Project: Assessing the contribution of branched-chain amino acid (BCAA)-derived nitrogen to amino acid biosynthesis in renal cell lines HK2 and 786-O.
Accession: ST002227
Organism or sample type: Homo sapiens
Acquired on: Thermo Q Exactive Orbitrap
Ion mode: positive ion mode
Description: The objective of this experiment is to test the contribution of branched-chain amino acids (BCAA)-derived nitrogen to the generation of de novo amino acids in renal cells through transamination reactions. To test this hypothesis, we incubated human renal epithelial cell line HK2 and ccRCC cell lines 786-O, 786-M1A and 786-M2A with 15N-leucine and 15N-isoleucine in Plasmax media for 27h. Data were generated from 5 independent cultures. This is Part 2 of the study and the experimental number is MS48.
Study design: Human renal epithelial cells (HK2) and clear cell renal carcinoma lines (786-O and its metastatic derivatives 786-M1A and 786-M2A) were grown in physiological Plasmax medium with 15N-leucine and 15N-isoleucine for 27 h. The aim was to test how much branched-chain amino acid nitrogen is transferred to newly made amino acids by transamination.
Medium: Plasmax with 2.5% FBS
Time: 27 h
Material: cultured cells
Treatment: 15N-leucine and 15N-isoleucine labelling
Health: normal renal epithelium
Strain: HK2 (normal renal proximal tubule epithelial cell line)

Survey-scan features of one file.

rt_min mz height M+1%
1.52 336.310 2.4e5 -
1.52 109.101 2.0e5 -
1.52 511.327 2.0e5 -
1.54 285.132 9.0e5 -
1.54 376.189 7.5e5 -
1.54 689.555 7.0e5 -
1.54 530.282 6.9e5 36
1.54 429.249 6.8e5 -
1.54 430.278 6.7e5 -
1.54 716.433 5.9e5 74
1.54 193.101 5.8e5 -
1.54 508.302 5.6e5 44
1.54 326.304 5.4e5 -
1.54 446.273 5.0e5 -
1.54 105.033 5.0e5 -
1.54 159.065 4.9e5 -
1.54 335.163 4.5e5 -
1.54 738.443 4.5e5 63
1.54 648.420 4.2e5 -
1.54 255.158 4.0e5 -
1.54 171.137 3.9e5 -
1.54 327.137 3.8e5 -
1.54 289.236 3.7e5 -
1.54 435.234 3.7e5 -
1.54 635.370 3.7e5 -
1.54 209.095 3.7e5 -
1.54 657.383 3.5e5 73
1.54 221.095 3.4e5 -
1.54 592.351 3.2e5 -
1.54 556.301 3.2e5 -
1.54 636.377 3.0e5 -
1.54 118.065 3.0e5 -
1.54 729.587 2.7e5 -
1.54 361.179 2.6e5 -
1.54 253.179 2.5e5 -
1.54 255.231 2.5e5 -
1.54 338.252 2.5e5 -
1.54 237.127 2.4e5 -
1.54 399.325 2.4e5 -
1.56 343.168 1.1e6 30
1.56 423.273 1.1e6 36
1.56 316.176 1.1e6 -
1.56 694.419 1.0e6 63
1.56 550.349 9.7e5 35
1.56 431.093 7.7e5 -
1.56 267.122 6.6e5 -
1.56 399.245 6.5e5 -
1.56 525.305 6.2e5 33
1.56 421.258 6.2e5 -
1.56 445.287 5.9e5 -
1.56 554.286 5.7e5 -
1.56 377.232 5.2e5 39
1.56 327.173 5.1e5 -
1.56 547.316 5.1e5 54
1.56 613.357 4.9e5 59
1.56 236.112 4.7e5 -
1.56 591.343 4.5e5 -
1.56 413.251 4.4e5 -
1.56 313.157 4.4e5 -
1.56 209.153 4.0e5 -
1.56 488.287 3.7e5 -
1.56 395.241 3.4e5 -
1.56 259.168 3.4e5 -
1.56 572.332 3.2e5 -
1.56 544.295 3.1e5 -
1.56 177.054 3.0e5 -
1.56 588.320 3.0e5 -
1.56 522.318 2.8e5 -
1.56 323.184 2.7e5 -
1.56 466.274 2.2e5 -
1.56 249.184 2.2e5 -
1.58 736.429 9.9e5 43
1.58 98.984 9.1e5 -
1.58 416.247 9.0e5 -
1.58 503.292 8.2e5 -
1.58 480.307 8.2e5 -
1.58 163.075 8.0e5 -
1.58 460.273 7.1e5 -
1.58 239.127 7.1e5 -
1.58 343.131 6.7e5 -
1.58 569.330 5.6e5 -
1.58 504.298 4.9e5 -
1.58 192.138 4.9e5 -
1.58 456.242 4.8e5 -
1.58 662.356 4.6e5 -
1.58 348.721 4.3e5 -
1.58 502.290 4.1e5 -
1.58 500.268 4.1e5 -
1.58 467.300 4.1e5 -
1.58 622.362 3.9e5 -
1.58 548.324 3.7e5 -
1.58 550.384 3.6e5 -
1.58 101.059 3.3e5 -
1.58 546.354 3.3e5 -
1.58 526.291 3.3e5 -
1.58 235.153 3.1e5 -
1.58 666.387 3.0e5 -
1.58 335.221 3.0e5 -
1.58 706.383 2.9e5 -
1.58 430.227 2.6e5 -
1.58 221.138 2.5e5 -
1.58 155.046 2.5e5 -
1.58 228.195 2.5e5 -
1.58 503.793 2.3e5 -
1.58 325.121 1.8e5 -
1.60 496.302 1.1e6 45
1.60 372.221 1.1e6 -
1.60 474.290 8.1e5 47
1.60 508.374 7.6e5 30
1.60 117.069 6.9e5 -
1.60 452.276 6.9e5 -
1.60 358.221 6.8e5 -
1.60 207.158 6.7e5 -
1.60 426.356 6.2e5 -
1.60 325.157 5.9e5 -
1.60 459.265 4.8e5 -
1.60 725.555 4.8e5 -
1.60 342.175 4.7e5 -
1.60 568.338 4.2e5 -
1.60 412.216 4.1e5 -
1.60 105.070 3.8e5 -
1.60 204.105 3.5e5 -
1.60 386.201 3.4e5 -
1.60 451.229 3.0e5 -
1.60 370.734 3.0e5 -
1.60 532.294 2.9e5 -
1.60 432.321 2.9e5 -
1.60 427.387 2.6e5 -
1.60 251.142 2.5e5 -
1.60 464.312 2.2e5 -
1.63 277.127 9.8e5 -
1.63 544.337 8.1e5 38
1.63 312.181 6.3e5 -
1.63 172.133 6.0e5 -
1.63 481.279 5.6e5 -
1.63 436.354 5.5e5 -
1.63 524.371 5.3e5 -
1.63 454.291 4.5e5 -
1.63 506.359 4.4e5 -
1.63 618.331 4.2e5 -
1.63 244.190 3.9e5 -
1.63 570.355 3.1e5 -
1.63 400.340 3.1e5 -
1.63 368.190 2.5e5 -
1.63 415.240 2.4e5 -
1.65 299.109 7.5e5 -
1.65 574.304 6.6e5 30
1.65 490.284 6.3e5 -
1.65 494.323 6.2e5 -
1.65 534.310 4.8e5 -
1.65 399.357 4.6e5 -
1.65 430.263 4.6e5 -
1.65 226.179 3.7e5 -
1.65 452.310 3.4e5 -
1.65 363.176 3.2e5 -
1.65 167.106 2.0e5 -
1.65 149.059 2.0e5 -
1.65 710.414 1.8e5 -
1.67 371.325 1.1e6 25
1.67 408.322 5.8e5 -
1.67 372.309 5.6e5 -
1.67 239.174 4.7e5 -
1.67 491.359 4.1e5 -
1.67 223.117 3.7e5 -
1.67 415.252 2.7e5 -
1.67 493.376 2.7e5 -
1.67 437.252 2.7e5 -
1.67 680.366 2.3e5 -
1.67 324.164 1.9e5 -
1.67 153.090 1.6e5 -
1.69 193.143 8.1e5 -
1.69 398.340 5.4e5 -
1.69 371.226 5.1e5 -
1.69 179.127 4.6e5 -
1.69 578.336 3.6e5 -
1.69 288.288 3.5e5 -
1.69 468.306 3.0e5 -
1.69 167.154 2.6e5 -
1.69 636.341 2.3e5 -
1.69 386.237 2.2e5 -
1.69 146.117 2.1e5 -
1.69 474.253 1.9e5 -
1.71 327.200 1.1e6 -
1.71 446.258 9.8e5 21
1.71 486.253 6.7e5 -
1.71 442.227 6.4e5 -
1.71 367.195 5.9e5 -
1.71 165.112 3.9e5 -
1.71 313.175 3.4e5 -
1.71 298.149 3.3e5 -
1.71 548.289 2.7e5 -
1.71 183.101 2.6e5 -
1.71 488.269 2.5e5 -
1.71 222.169 1.8e5 -
1.71 126.091 1.7e5 -
1.73 340.195 1.1e6 -
1.73 372.185 1.1e6 -
1.73 328.159 1.1e6 -
1.73 323.169 9.6e5 -
1.73 159.047 9.1e5 -
